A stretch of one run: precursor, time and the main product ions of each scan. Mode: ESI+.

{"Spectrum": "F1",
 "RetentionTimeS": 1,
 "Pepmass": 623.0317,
 "mz_values": [623.0317, 558.0151, 541.0075, 540.0034, 478.9789, 477.9897, 475.9908, 457.9809, 455.9867, 415.9720, 413.9783, 393.9683, 351.9599, 331.9537, 290.9262, 289.9448, 287.9491],
 "intensity_values": [999, 273, 100, 762, 42, 290, 169, 39, 154, 117, 104, 124, 57, 82, 42, 55, 40]}

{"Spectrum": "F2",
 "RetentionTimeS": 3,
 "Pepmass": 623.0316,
 "mz_values": [623.0314, 559.0161, 558.0155, 541.0106, 540.0061, 477.9872, 475.9933, 457.9816, 455.9874, 415.9727, 413.9798, 395.9680, 393.9699, 353.9607, 351.9588, 331.9532, 291.9379, 290.9292],
 "intensity_values": [999, 43, 256, 115, 757, 284, 167, 47, 137, 112, 94, 35, 164, 35, 71, 75, 38, 44]}

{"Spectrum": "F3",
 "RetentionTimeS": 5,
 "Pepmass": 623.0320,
 "mz_values": [623.0320, 558.0157, 541.0067, 540.0057, 478.9903, 477.9897, 475.9946, 457.9824, 455.9875, 415.9765, 413.9798, 395.9626, 393.9707, 351.9628, 331.9517, 291.9402, 289.9413, 287.9477],
 "intensity_values": [999, 243, 60, 807, 37, 324, 130, 54, 159, 93, 154, 39, 146, 57, 96, 46, 58, 36]}

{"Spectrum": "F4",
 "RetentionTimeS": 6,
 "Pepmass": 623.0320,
 "mz_values": [623.0329, 558.0157, 541.0084, 540.0056, 477.9898, 475.9923, 455.9859, 415.9743, 413.9759, 393.9703, 351.9590, 331.9531, 291.9396, 289.9442, 287.9477],
 "intensity_values": [999, 337, 108, 748, 234, 150, 148, 106, 95, 167, 63, 81, 41, 54, 37]}

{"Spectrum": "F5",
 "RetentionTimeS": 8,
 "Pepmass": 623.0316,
 "mz_values": [623.0311, 558.0159, 541.0107, 540.0054, 477.9899, 475.9956, 457.9844, 455.9871, 415.9718, 413.9764, 395.9671, 393.9684, 353.9568, 351.9600, 331.9552, 290.9286, 289.9452, 125.9904],
 "intensity_values": [999, 328, 87, 815, 234, 147, 39, 162, 98, 92, 45, 141, 48, 61, 76, 40, 47, 44]}

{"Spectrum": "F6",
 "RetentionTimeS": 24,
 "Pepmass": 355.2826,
 "mz_values": [355.2838, 353.1422, 291.1589, 265.1445, 223.0944, 209.0777, 193.0845, 179.1050, 167.1410, 165.0880, 165.0570, 123.0793, 109.1022, 107.0861, 69.0704],
 "intensity_values": [999, 55, 47, 75, 50, 76, 45, 47, 54, 60, 71, 103, 75, 54, 79]}

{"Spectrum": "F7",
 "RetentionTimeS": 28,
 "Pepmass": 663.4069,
 "mz_values": [663.4079, 661.4734, 607.3459, 345.1439, 343.1720, 329.1559, 313.1671, 311.2967, 279.1547, 255.1172, 249.1103, 239.1260, 237.1081, 223.0948, 211.0950, 209.0774, 205.0806, 197.0746, 181.0833, 179.0683, 137.0578, 123.0415],
 "intensity_values": [999, 64, 92, 58, 43, 112, 47, 86, 68, 77, 50, 53, 79, 54, 46, 70, 55, 45, 73, 42, 65, 106]}

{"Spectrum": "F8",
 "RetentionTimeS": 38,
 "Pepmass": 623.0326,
 "mz_values": [623.0324, 559.0238, 558.0161, 541.0085, 540.0060, 477.9880, 475.9932, 457.9816, 455.9908, 415.9697, 413.9808, 393.9709, 353.9540, 351.9581, 331.9552],
 "intensity_values": [999, 36, 191, 109, 772, 249, 138, 54, 115, 75, 103, 114, 55, 44, 54]}

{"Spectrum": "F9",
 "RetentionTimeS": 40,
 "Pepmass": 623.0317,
 "mz_values": [623.0315, 558.0145, 541.0096, 540.0065, 478.9847, 477.9890, 475.9904, 457.9875, 455.9865, 415.9721, 413.9766, 393.9720, 371.9706, 352.9451, 351.9606, 331.9528, 289.9410, 125.9907],
 "intensity_values": [999, 232, 102, 837, 44, 294, 165, 35, 151, 82, 89, 215, 35, 39, 55, 92, 43, 34]}

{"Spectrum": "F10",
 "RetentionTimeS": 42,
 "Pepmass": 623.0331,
 "mz_values": [623.0317, 558.0153, 541.0061, 540.0056, 478.9865, 477.9874, 475.9932, 457.9801, 455.9879, 415.9700, 413.9777, 393.9713, 391.9724, 351.9587, 331.9532, 290.9286, 289.9438, 269.9396],
 "intensity_values": [999, 307, 92, 879, 47, 276, 130, 56, 129, 155, 89, 173, 36, 73, 65, 46, 77, 42]}

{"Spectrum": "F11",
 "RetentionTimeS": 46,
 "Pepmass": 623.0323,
 "mz_values": [623.0328, 559.0168, 558.0172, 541.0103, 540.0074, 478.9789, 477.9892, 475.9930, 457.9794, 455.9888, 415.9730, 413.9746, 395.9669, 393.9697, 351.9634, 331.9538, 291.9370, 289.9453],
 "intensity_values": [999, 64, 259, 111, 928, 47, 391, 144, 52, 153, 81, 97, 44, 180, 50, 100, 57, 46]}

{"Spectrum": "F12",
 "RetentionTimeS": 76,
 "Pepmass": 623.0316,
 "mz_values": [623.0322, 558.0167, 541.0056, 540.0056, 478.9861, 477.9896, 475.9908, 457.9801, 455.9874, 415.9722, 413.9761, 393.9703, 353.9522, 351.9594, 331.9518, 290.9274, 287.9466],
 "intensity_values": [999, 253, 73, 756, 41, 289, 160, 64, 139, 135, 92, 125, 36, 68, 69, 39, 40]}

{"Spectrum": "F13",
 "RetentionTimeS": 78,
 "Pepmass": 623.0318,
 "mz_values": [623.0325, 558.0170, 541.0069, 540.0056, 478.9861, 477.9898, 475.9961, 457.9846, 455.9875, 415.9715, 413.9777, 393.9731, 351.9625, 331.9527],
 "intensity_values": [999, 260, 77, 790, 39, 307, 181, 47, 149, 107, 87, 177, 66, 90]}

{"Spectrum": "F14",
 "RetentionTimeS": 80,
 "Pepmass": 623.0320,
 "mz_values": [623.0322, 558.0169, 541.0050, 540.0064, 478.9930, 477.9904, 475.9911, 457.9817, 455.9877, 415.9731, 413.9769, 393.9708, 371.9658, 353.9518, 351.9580, 331.9511, 291.9389, 290.9268, 289.9430, 287.9482],
 "intensity_values": [999, 340, 76, 828, 41, 312, 222, 37, 198, 109, 129, 181, 37, 46, 75, 90, 66, 45, 56, 40]}

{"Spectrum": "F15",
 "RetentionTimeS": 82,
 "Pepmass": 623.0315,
 "mz_values": [623.0323, 558.0184, 541.0072, 540.0060, 477.9888, 475.9931, 457.9822, 455.9884, 416.9567, 415.9725, 413.9741, 393.9717, 353.9555, 351.9617, 331.9531, 290.9267, 289.9428, 125.9903],
 "intensity_values": [999, 244, 88, 854, 307, 151, 40, 116, 37, 97, 122, 159, 48, 46, 102, 37, 39, 38]}

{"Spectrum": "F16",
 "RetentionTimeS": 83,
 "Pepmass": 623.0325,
 "mz_values": [623.0331, 558.0159, 541.0081, 540.0061, 478.9777, 477.9892, 475.9936, 455.9858, 415.9709, 413.9764, 393.9710, 353.9545, 351.9605, 331.9553, 290.9283, 287.9461, 269.9351],
 "intensity_values": [999, 275, 102, 880, 40, 277, 148, 123, 84, 116, 139, 53, 68, 73, 39, 43, 40]}

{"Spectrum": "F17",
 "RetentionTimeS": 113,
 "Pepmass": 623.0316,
 "mz_values": [623.0324, 558.0162, 541.0095, 540.0070, 478.9901, 477.9893, 475.9923, 457.9790, 455.9885, 415.9691, 413.9790, 393.9704, 373.9651, 353.9562, 351.9590, 333.9491, 331.9558],
 "intensity_values": [999, 217, 96, 802, 49, 234, 172, 35, 135, 71, 70, 124, 36, 48, 41, 37, 64]}

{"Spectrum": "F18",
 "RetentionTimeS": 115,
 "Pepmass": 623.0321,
 "mz_values": [623.0316, 559.0235, 558.0182, 541.0095, 540.0057, 478.9871, 477.9899, 475.9921, 457.9792, 455.9866, 415.9721, 413.9769, 395.9659, 393.9707, 373.9622, 351.9570, 349.9634, 331.9541, 311.9491, 292.9220, 291.9362, 289.9430],
 "intensity_values": [999, 50, 315, 119, 755, 47, 362, 206, 73, 224, 117, 131, 64, 218, 45, 104, 46, 105, 52, 41, 47, 46]}

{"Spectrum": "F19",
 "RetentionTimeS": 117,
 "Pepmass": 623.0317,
 "mz_values": [623.0320, 559.0197, 558.0173, 541.0074, 540.0057, 478.9882, 477.9891, 475.9939, 455.9880, 415.9723, 413.9753, 393.9714, 373.9641, 353.9561, 351.9597, 331.9525, 291.9371, 289.9448],
 "intensity_values": [999, 39, 247, 91, 784, 36, 359, 180, 156, 129, 107, 128, 38, 47, 61, 95, 37, 61]}

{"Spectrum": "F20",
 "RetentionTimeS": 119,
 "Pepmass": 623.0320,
 "mz_values": [623.0336, 558.0164, 541.0117, 540.0075, 478.9881, 477.9879, 475.9942, 457.9835, 455.9879, 415.9702, 413.9769, 393.9702, 351.9576, 331.9554, 291.9369, 289.9440, 287.9497, 274.9303],
 "intensity_values": [999, 292, 105, 830, 42, 270, 169, 43, 180, 118, 184, 160, 43, 88, 44, 72, 52, 48]}

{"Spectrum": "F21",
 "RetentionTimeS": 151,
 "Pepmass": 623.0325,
 "mz_values": [623.0323, 559.0179, 558.0179, 541.0020, 540.0056, 477.9909, 475.9945, 457.9848, 455.9865, 415.9734, 413.9776, 393.9713, 353.9576, 351.9626, 331.9562, 329.9544, 291.9365, 269.9393],
 "intensity_values": [999, 43, 165, 58, 758, 289, 170, 51, 160, 149, 70, 144, 42, 75, 62, 44, 47, 41]}

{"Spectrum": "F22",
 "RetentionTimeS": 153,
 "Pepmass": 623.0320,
 "mz_values": [623.0323, 558.0176, 541.0132, 540.0059, 477.9907, 475.9957, 455.9886, 415.9741, 413.9760, 393.9712, 351.9586, 331.9547, 269.9420],
 "intensity_values": [999, 233, 85, 772, 310, 181, 181, 84, 93, 140, 100, 75, 36]}

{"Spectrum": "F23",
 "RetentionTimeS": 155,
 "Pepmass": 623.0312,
 "mz_values": [623.0334, 558.0147, 541.0099, 540.0067, 477.9890, 475.9979, 457.9853, 455.9854, 415.9735, 413.9743, 393.9701, 351.9565, 331.9528, 289.9457],
 "intensity_values": [999, 269, 91, 808, 344, 154, 46, 160, 124, 99, 118, 68, 97, 45]}

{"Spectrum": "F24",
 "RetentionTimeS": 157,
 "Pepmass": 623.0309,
 "mz_values": [623.0304, 559.0207, 558.0179, 541.0071, 540.0059, 478.9852, 477.9891, 475.9936, 457.9824, 455.9877, 415.9730, 413.9760, 393.9710, 351.9609, 331.9576, 291.9371, 290.9292, 289.9413],
 "intensity_values": [999, 37, 253, 96, 719, 42, 291, 167, 57, 183, 83, 111, 141, 51, 75, 48, 42, 55]}

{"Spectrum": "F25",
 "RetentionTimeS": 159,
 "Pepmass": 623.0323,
 "mz_values": [623.0325, 559.0167, 558.0170, 541.0110, 540.0072, 477.9873, 475.9937, 457.9778, 455.9895, 415.9708, 413.9774, 393.9698, 351.9572, 332.9367, 331.9520, 269.9371],
 "intensity_values": [999, 45, 319, 97, 764, 276, 167, 70, 181, 142, 73, 190, 62, 42, 86, 55]}

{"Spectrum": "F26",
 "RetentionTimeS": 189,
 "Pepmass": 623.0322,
 "mz_values": [623.0324, 558.0170, 541.0081, 540.0045, 478.9869, 477.9900, 475.9954, 455.9903, 415.9726, 413.9770, 393.9705, 373.9631, 351.9601, 333.9526, 331.9509, 289.9420, 269.9372],
 "intensity_values": [999, 346, 106, 889, 64, 290, 167, 170, 94, 125, 172, 45, 109, 48, 73, 85, 48]}

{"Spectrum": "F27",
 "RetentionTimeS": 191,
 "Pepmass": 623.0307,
 "mz_values": [623.0322, 558.0151, 541.0125, 540.0064, 477.9895, 475.9933, 457.9855, 455.9877, 415.9720, 413.9774, 393.9716, 351.9594, 331.9539, 291.9369, 290.9244, 289.9407],
 "intensity_values": [999, 242, 90, 788, 271, 169, 52, 124, 80, 108, 161, 81, 97, 39, 39, 38]}

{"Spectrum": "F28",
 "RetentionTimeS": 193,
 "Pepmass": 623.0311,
 "mz_values": [623.0331, 558.0156, 541.0140, 540.0062, 478.9869, 477.9899, 475.9940, 457.9796, 455.9888, 415.9742, 413.9752, 393.9727, 352.9452, 351.9600, 331.9568, 290.9307, 289.9419, 125.9916],
 "intensity_values": [999, 331, 120, 918, 39, 276, 189, 45, 166, 150, 122, 171, 41, 91, 124, 44, 46, 56]}

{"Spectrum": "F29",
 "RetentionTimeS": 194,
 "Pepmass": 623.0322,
 "mz_values": [623.0315, 559.0212, 558.0185, 541.0129, 540.0072, 477.9917, 475.9926, 457.9854, 455.9871, 415.9756, 413.9758, 393.9695, 353.9523, 351.9613, 331.9521, 291.9409, 289.9396, 125.9919],
 "intensity_values": [999, 37, 305, 101, 730, 275, 122, 38, 114, 77, 120, 169, 46, 68, 88, 42, 59, 40]}

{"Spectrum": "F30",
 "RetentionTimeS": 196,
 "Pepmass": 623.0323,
 "mz_values": [623.0318, 559.0276, 558.0146, 541.0073, 540.0067, 478.9864, 477.9905, 475.9935, 457.9812, 455.9864, 416.9615, 415.9694, 413.9783, 395.9692, 393.9732, 351.9574, 331.9537, 291.9401, 289.9428, 125.9896],
 "intensity_values": [999, 57, 323, 118, 874, 56, 317, 182, 66, 190, 40, 102, 153, 43, 205, 76, 68, 39, 55, 41]}

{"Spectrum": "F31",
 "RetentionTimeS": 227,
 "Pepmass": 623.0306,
 "mz_values": [623.0309, 558.0186, 541.0086, 540.0062, 477.9890, 475.9924, 457.9847, 455.9863, 415.9719, 413.9747, 393.9733, 353.9578, 351.9604, 349.9670, 331.9532, 290.9270, 289.9448],
 "intensity_values": [999, 201, 100, 820, 395, 157, 51, 104, 137, 161, 149, 41, 58, 41, 109, 83, 41]}

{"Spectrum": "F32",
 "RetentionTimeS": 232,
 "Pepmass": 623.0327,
 "mz_values": [623.0327, 558.0139, 541.0071, 540.0062, 477.9898, 475.9969, 457.9869, 455.9867, 415.9678, 413.9772, 395.9670, 393.9702, 351.9571, 333.9544, 331.9509, 125.9911, 123.0405],
 "intensity_values": [999, 167, 85, 827, 238, 159, 56, 101, 78, 137, 44, 104, 74, 50, 71, 45, 54]}

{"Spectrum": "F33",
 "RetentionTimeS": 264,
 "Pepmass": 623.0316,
 "mz_values": [623.0312, 559.0208, 558.0159, 541.0029, 540.0042, 477.9882, 475.9941, 455.9886, 415.9720, 413.9755, 395.9626, 393.9716, 351.9617, 331.9527, 291.9343, 289.9415, 269.9388, 267.1232, 123.0412, 97.0645],
 "intensity_values": [999, 45, 243, 77, 880, 247, 118, 110, 81, 144, 44, 176, 73, 84, 42, 57, 50, 41, 40, 94]}

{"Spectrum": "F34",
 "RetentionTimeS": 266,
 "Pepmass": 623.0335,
 "mz_values": [623.0333, 559.0206, 558.0158, 541.0096, 540.0057, 496.0025, 494.0003, 478.9832, 477.9902, 475.9918, 455.9877, 415.9736, 413.9796, 393.9704, 373.9620, 353.9531, 351.9636, 333.9478, 331.9554, 290.9235],
 "intensity_values": [999, 44, 202, 91, 856, 43, 46, 49, 263, 148, 138, 52, 95, 147, 43, 35, 63, 35, 54, 41]}

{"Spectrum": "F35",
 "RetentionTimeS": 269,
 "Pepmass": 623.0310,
 "mz_values": [623.0330, 558.0167, 541.0086, 540.0074, 478.9904, 477.9880, 475.9922, 455.9873, 415.9696, 413.9754, 395.9646, 393.9704, 371.9683, 351.9624, 331.9509, 289.9423, 287.9452, 237.1097, 209.0798, 181.0838, 113.0596],
 "intensity_values": [999, 239, 117, 869, 51, 378, 155, 129, 99, 113, 49, 197, 47, 73, 156, 56, 59, 42, 48, 48, 48]}

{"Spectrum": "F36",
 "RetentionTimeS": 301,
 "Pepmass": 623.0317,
 "mz_values": [623.0323, 559.0243, 558.0157, 541.0081, 540.0049, 478.9927, 477.9907, 475.9952, 455.9877, 415.9727, 413.9803, 393.9731, 351.9600, 333.9518, 331.9540, 291.9397, 289.9409, 223.0933, 209.0798, 123.0810, 123.0416, 97.0648],
 "intensity_values": [999, 40, 224, 74, 639, 34, 244, 134, 145, 109, 105, 102, 35, 33, 56, 57, 41, 33, 31, 62, 41, 40]}

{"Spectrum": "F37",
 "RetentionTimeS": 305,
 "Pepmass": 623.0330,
 "mz_values": [623.0320, 558.0176, 541.0066, 540.0052, 478.9940, 477.9906, 475.9940, 457.9800, 455.9884, 415.9726, 414.9656, 413.9779, 393.9691, 371.9694, 353.9547, 331.9532, 287.9498, 237.1102, 181.0825, 179.1059, 123.0809, 97.0651],
 "intensity_values": [999, 304, 102, 764, 39, 321, 204, 63, 149, 134, 43, 113, 175, 44, 43, 103, 39, 54, 52, 41, 63, 73]}

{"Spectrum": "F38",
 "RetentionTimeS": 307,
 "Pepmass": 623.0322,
 "mz_values": [623.0333, 558.0154, 541.0150, 540.0071, 478.9950, 477.9872, 475.9936, 457.9808, 455.9866, 415.9753, 413.9775, 411.9803, 393.9693, 373.9601, 351.9630, 331.9538, 309.9495, 291.9419, 274.9314, 197.0793, 123.0786, 99.0428],
 "intensity_values": [999, 319, 64, 743, 51, 289, 202, 79, 152, 89, 115, 46, 192, 43, 57, 63, 51, 44, 39, 39, 42, 47]}

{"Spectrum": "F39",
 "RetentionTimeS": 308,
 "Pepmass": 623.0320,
 "mz_values": [623.0322, 558.0189, 541.0104, 540.0055, 478.9918, 477.9909, 475.9938, 457.9855, 455.9886, 415.9719, 413.9739, 393.9698, 351.9593, 331.9524, 329.9602, 290.9243, 289.9424, 197.0828, 137.0580, 123.0776, 123.0418, 97.0644],
 "intensity_values": [999, 304, 86, 819, 54, 322, 163, 81, 161, 105, 88, 243, 40, 69, 45, 51, 65, 44, 55, 71, 57, 79]}

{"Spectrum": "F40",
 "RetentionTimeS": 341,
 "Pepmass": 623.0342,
 "mz_values": [623.0336, 558.0177, 541.0118, 540.0062, 477.9902, 475.9939, 457.9805, 455.9865, 415.9679, 413.9779, 393.9720, 351.9619, 331.9543, 291.9384, 289.9407, 274.9307, 209.0779, 197.0775, 139.0743, 123.0793, 123.0406, 99.0433],
 "intensity_values": [999, 225, 95, 772, 303, 142, 55, 75, 71, 126, 160, 41, 83, 49, 56, 56, 42, 42, 42, 50, 69, 47]}

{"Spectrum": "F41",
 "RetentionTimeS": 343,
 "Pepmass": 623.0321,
 "mz_values": [623.0323, 558.0156, 541.0096, 540.0054, 477.9916, 475.9953, 457.9816, 455.9889, 415.9716, 413.9747, 393.9672, 373.9673, 351.9575, 331.9574, 289.9420, 255.1183, 197.0838, 157.0861, 137.0567, 123.0794, 111.0806, 97.0640],
 "intensity_values": [999, 258, 82, 908, 289, 139, 45, 92, 134, 121, 149, 44, 65, 91, 61, 46, 43, 50, 50, 47, 57, 65]}

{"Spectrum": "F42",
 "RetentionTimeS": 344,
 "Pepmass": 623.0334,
 "mz_values": [623.0327, 621.4415, 620.4460, 619.4409, 558.0155, 541.0143, 540.0059, 477.9879, 475.9936, 457.9803, 455.9847, 415.9706, 413.9763, 393.9699, 353.9567, 351.9627, 331.9582, 309.9519, 289.9440, 209.0792, 181.0800, 123.0801],
 "intensity_values": [999, 52, 119, 81, 265, 94, 884, 350, 181, 63, 174, 88, 121, 112, 51, 89, 109, 51, 62, 73, 54, 58]}

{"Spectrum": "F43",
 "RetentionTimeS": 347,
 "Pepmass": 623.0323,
 "mz_values": [623.0322, 620.4412, 558.0162, 541.0048, 540.0057, 478.9863, 477.9905, 475.9959, 455.9890, 415.9689, 413.9763, 393.9687, 373.9693, 351.9606, 331.9546, 323.1463, 291.9379, 289.9436, 223.0937, 221.1151, 197.0766, 123.0421],
 "intensity_values": [999, 59, 219, 85, 736, 53, 302, 152, 175, 81, 127, 175, 43, 57, 57, 52, 71, 46, 47, 56, 45, 65]}

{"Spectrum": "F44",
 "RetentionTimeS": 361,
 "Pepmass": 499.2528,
 "mz_values": [255.1199, 251.1262, 239.1242, 239.0915, 237.1099, 223.0909, 209.0782, 197.0786, 195.0999, 181.0825, 177.0919, 163.0707, 153.0892, 137.0944, 137.0559, 133.0869, 123.1142, 123.0807, 123.0404, 121.1002, 109.1023, 89.0613],
 "intensity_values": [384, 360, 307, 249, 399, 242, 268, 249, 448, 555, 244, 339, 273, 277, 343, 268, 298, 543, 999, 302, 503, 370]}

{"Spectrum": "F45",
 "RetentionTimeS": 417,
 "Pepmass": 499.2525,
 "mz_values": [499.2569, 311.1455, 295.1544, 267.1164, 255.1205, 253.1416, 253.1055, 251.1263, 237.1096, 223.0941, 221.1170, 209.0789, 197.0783, 195.1007, 193.0846, 181.0838, 179.0707, 137.0576, 123.0823, 123.0413, 122.0977, 121.0633],
 "intensity_values": [312, 325, 326, 286, 313, 295, 303, 258, 522, 300, 329, 297, 318, 689, 284, 708, 274, 383, 398, 999, 415, 505]}

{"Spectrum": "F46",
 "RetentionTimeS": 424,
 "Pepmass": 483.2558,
 "mz_values": [483.2535, 351.1787, 295.1530, 293.1723, 279.1229, 277.1408, 255.1198, 253.1053, 239.0917, 237.1106, 235.1296, 223.0936, 209.0766, 197.0797, 195.0994, 193.0863, 181.0843, 179.0685, 165.0530, 123.0815, 123.0426, 122.0971],
 "intensity_values": [216, 232, 237, 224, 203, 240, 263, 281, 220, 634, 251, 354, 236, 265, 457, 371, 593, 250, 280, 301, 930, 999]}

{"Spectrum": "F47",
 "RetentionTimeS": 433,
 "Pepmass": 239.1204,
 "mz_values": [239.1175, 224.0949, 211.1253, 198.0913, 195.0913, 170.0954, 162.0781, 158.0598, 155.0724, 154.0684, 148.0686, 147.0678, 146.0603, 145.1025, 144.0443, 142.0632, 130.0684, 123.0780, 119.0703, 118.0665, 108.0820, 94.0643],
 "intensity_values": [282, 601, 145, 359, 110, 100, 67, 147, 85, 124, 72, 999, 478, 59, 78, 62, 75, 151, 68, 143, 59, 60]}

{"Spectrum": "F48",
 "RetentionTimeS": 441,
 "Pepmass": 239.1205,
 "mz_values": [224.0950, 211.1222, 198.0912, 197.1082, 194.0947, 182.0927, 178.1248, 170.0945, 162.0771, 159.0674, 158.0619, 155.0715, 148.0697, 147.0684, 146.0594, 130.0664, 128.0623, 123.0816, 121.1010, 119.0847, 119.0693, 118.0633],
 "intensity_values": [493, 87, 427, 64, 100, 51, 85, 180, 62, 111, 130, 68, 95, 999, 558, 100, 55, 101, 63, 118, 54, 214]}

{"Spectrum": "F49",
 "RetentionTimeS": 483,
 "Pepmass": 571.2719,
 "mz_values": [569.4911, 369.1888, 329.1565, 313.1631, 311.1512, 295.1540, 269.1359, 267.1186, 255.1202, 253.1022, 251.1266, 237.1114, 223.0932, 211.0922, 209.0774, 197.0769, 193.0840, 181.0827, 137.0583, 123.0415, 122.0953, 121.0627],
 "intensity_values": [299, 263, 542, 393, 276, 346, 301, 253, 495, 259, 273, 380, 503, 279, 361, 314, 291, 613, 339, 999, 301, 253]}

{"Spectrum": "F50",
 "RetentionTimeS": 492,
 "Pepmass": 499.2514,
 "mz_values": [499.2505, 369.1891, 295.1525, 267.1221, 255.1195, 253.1061, 251.1269, 239.1228, 237.1117, 235.1325, 223.0953, 209.0784, 197.0812, 195.0992, 193.0844, 183.0626, 181.0832, 179.1054, 179.0696, 177.0912, 123.0418, 122.0969],
 "intensity_values": [253, 323, 301, 216, 354, 251, 315, 217, 448, 278, 400, 341, 262, 607, 315, 298, 562, 222, 222, 263, 999, 338]}

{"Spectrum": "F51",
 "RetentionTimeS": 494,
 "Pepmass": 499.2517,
 "mz_values": [369.1917, 295.1484, 293.1376, 267.1217, 255.1215, 253.1065, 251.1249, 237.1117, 235.1282, 223.0921, 221.1160, 209.0811, 197.0784, 195.0988, 193.0860, 181.0842, 179.1061, 165.0517, 137.0563, 123.0424, 122.0960, 121.0632],
 "intensity_values": [444, 447, 283, 333, 733, 563, 410, 863, 327, 322, 301, 427, 722, 520, 293, 694, 293, 297, 496, 999, 497, 345]}

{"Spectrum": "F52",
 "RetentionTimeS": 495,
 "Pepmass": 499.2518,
 "mz_values": [499.2468, 369.1873, 309.1692, 295.1528, 255.1195, 253.1055, 251.1251, 237.1113, 235.1284, 223.0940, 211.0920, 209.0755, 197.0784, 195.0997, 193.0829, 183.0646, 181.0836, 179.0659, 137.0575, 123.0422, 122.0967, 121.0605],
 "intensity_values": [216, 250, 243, 220, 564, 235, 274, 596, 238, 278, 216, 248, 425, 377, 233, 221, 875, 225, 277, 999, 254, 191]}

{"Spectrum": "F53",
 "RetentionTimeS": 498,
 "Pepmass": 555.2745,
 "mz_values": [553.3006, 329.1566, 313.1601, 311.1470, 295.1471, 267.1183, 255.1200, 253.1046, 251.1247, 237.1129, 223.0952, 221.1133, 209.0790, 197.0774, 195.0999, 193.0854, 181.0822, 179.0667, 177.0871, 137.0573, 123.0411, 122.0961],
 "intensity_values": [256, 371, 271, 257, 391, 353, 310, 395, 237, 415, 278, 336, 383, 316, 452, 233, 578, 288, 253, 401, 999, 522]}

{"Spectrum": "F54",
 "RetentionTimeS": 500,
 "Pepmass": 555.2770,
 "mz_values": [552.6386, 351.1808, 309.1689, 297.1306, 295.1522, 295.1168, 255.1260, 253.1424, 251.1263, 237.1102, 223.0951, 209.0770, 197.0779, 195.0993, 183.0625, 181.0841, 177.0884, 163.0739, 137.0585, 125.0221, 123.0405, 122.0962],
 "intensity_values": [251, 315, 251, 245, 588, 277, 353, 311, 297, 375, 436, 467, 400, 401, 273, 576, 254, 247, 510, 256, 999, 501]}

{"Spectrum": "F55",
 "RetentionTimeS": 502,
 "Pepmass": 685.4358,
 "mz_values": [685.4365, 387.1987, 385.1795, 381.1890, 369.1873, 329.1573, 325.1606, 313.1642, 311.1493, 309.1678, 267.1233, 255.1209, 237.1092, 209.0788, 197.0777, 195.0969, 193.0832, 183.0650, 181.0822, 137.0577, 123.0417, 122.0951],
 "intensity_values": [999, 26, 34, 31, 25, 78, 36, 36, 24, 24, 29, 66, 39, 55, 25, 27, 29, 30, 34, 52, 90, 34]}

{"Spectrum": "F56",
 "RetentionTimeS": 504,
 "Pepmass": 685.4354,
 "mz_values": [685.4370, 397.1825, 385.1840, 381.1865, 369.1860, 341.1580, 329.1584, 325.1628, 323.1469, 313.1636, 311.1459, 255.1216, 237.1109, 209.0809, 197.0783, 195.0982, 193.0857, 183.0634, 181.0851, 179.1039, 137.0585, 123.0414],
 "intensity_values": [999, 35, 61, 43, 50, 61, 114, 54, 37, 42, 36, 95, 61, 39, 72, 74, 38, 54, 73, 42, 63, 116]}

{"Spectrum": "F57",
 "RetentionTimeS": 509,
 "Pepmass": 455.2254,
 "mz_values": [455.2196, 453.2145, 323.1473, 293.1403, 267.1210, 255.1200, 237.1084, 235.1309, 223.0964, 221.1116, 209.0798, 197.0765, 195.1009, 193.0838, 183.0647, 181.0834, 177.0927, 165.0526, 137.0575, 123.0412, 122.0965, 121.0620],
 "intensity_values": [539, 319, 310, 385, 697, 664, 533, 349, 460, 303, 822, 527, 372, 516, 454, 673, 312, 340, 586, 999, 413, 535]}

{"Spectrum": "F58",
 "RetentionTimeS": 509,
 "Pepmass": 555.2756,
 "mz_values": [555.2750, 553.4752, 552.6380, 313.1618, 311.1470, 295.1526, 281.1370, 267.1193, 255.1208, 253.1404, 251.1284, 237.1092, 223.0954, 221.1167, 197.0816, 195.0990, 193.0853, 181.0822, 164.0812, 137.0547, 123.0418, 122.0956],
 "intensity_values": [346, 436, 357, 333, 411, 367, 314, 353, 345, 398, 423, 527, 302, 304, 403, 683, 458, 749, 299, 366, 999, 481]}

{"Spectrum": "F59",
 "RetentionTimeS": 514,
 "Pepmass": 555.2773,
 "mz_values": [552.6355, 313.1623, 311.1482, 295.1530, 295.1155, 267.1213, 255.1220, 253.1058, 251.1259, 237.1112, 235.1319, 223.0940, 209.0764, 207.1004, 197.0770, 195.0994, 193.0841, 181.0841, 179.0684, 137.0573, 123.0417, 122.0968],
 "intensity_values": [496, 231, 247, 276, 263, 250, 248, 171, 188, 255, 238, 262, 184, 171, 307, 363, 253, 538, 275, 400, 999, 330]}

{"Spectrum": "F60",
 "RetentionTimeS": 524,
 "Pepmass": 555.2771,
 "mz_values": [553.2861, 552.6353, 313.1669, 311.1464, 297.1312, 295.1467, 267.1209, 255.1191, 253.1062, 251.1250, 237.1108, 235.1286, 211.0939, 209.0796, 197.0806, 195.0996, 193.0832, 181.0834, 179.0671, 137.0588, 123.0416, 122.0953],
 "intensity_values": [281, 254, 299, 253, 322, 402, 314, 338, 258, 304, 592, 353, 275, 319, 398, 377, 320, 577, 331, 334, 999, 495]}

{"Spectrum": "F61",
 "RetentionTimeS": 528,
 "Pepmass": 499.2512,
 "mz_values": [497.2734, 309.1667, 295.1508, 267.1190, 255.1187, 253.1074, 251.1286, 239.0889, 237.1089, 223.0952, 209.0793, 197.0793, 195.1002, 193.0859, 183.0607, 181.0824, 179.0688, 163.0724, 137.0573, 123.0422, 122.0953, 121.0632],
 "intensity_values": [226, 299, 254, 288, 483, 210, 213, 221, 471, 362, 361, 444, 403, 280, 247, 546, 373, 209, 318, 999, 201, 449]}

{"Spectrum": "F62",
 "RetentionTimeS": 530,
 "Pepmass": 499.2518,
 "mz_values": [499.2536, 497.2808, 309.1672, 295.1539, 281.1338, 279.1219, 255.1202, 253.1053, 251.1241, 237.1109, 223.0964, 209.0791, 197.0767, 195.0998, 193.0846, 183.0667, 181.0841, 179.0698, 165.0513, 137.0575, 123.0414, 122.0974],
 "intensity_values": [316, 193, 325, 282, 184, 257, 556, 179, 191, 533, 318, 419, 325, 390, 306, 188, 727, 385, 214, 381, 999, 390]}

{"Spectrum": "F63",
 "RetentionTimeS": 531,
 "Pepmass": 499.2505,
 "mz_values": [309.1652, 295.1521, 267.1208, 255.1208, 253.1411, 253.1044, 251.1236, 237.1107, 235.1281, 221.1146, 211.0962, 209.0765, 197.0791, 195.1004, 193.0836, 181.0844, 179.0673, 177.0885, 137.0568, 123.0414, 122.0966, 121.0618],
 "intensity_values": [251, 342, 227, 583, 217, 307, 237, 485, 300, 217, 210, 222, 372, 496, 223, 990, 377, 279, 561, 999, 244, 331]}

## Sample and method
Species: Chaetomium homopilatum
Instrument: impact HD
Preparation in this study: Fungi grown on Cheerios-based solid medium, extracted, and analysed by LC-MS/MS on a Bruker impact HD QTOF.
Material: fungal culture extract
Medium: Cheerios-based medium
Data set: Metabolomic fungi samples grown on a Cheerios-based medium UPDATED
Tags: Metabolomic, fungi, Microbes, Cheerios
Repository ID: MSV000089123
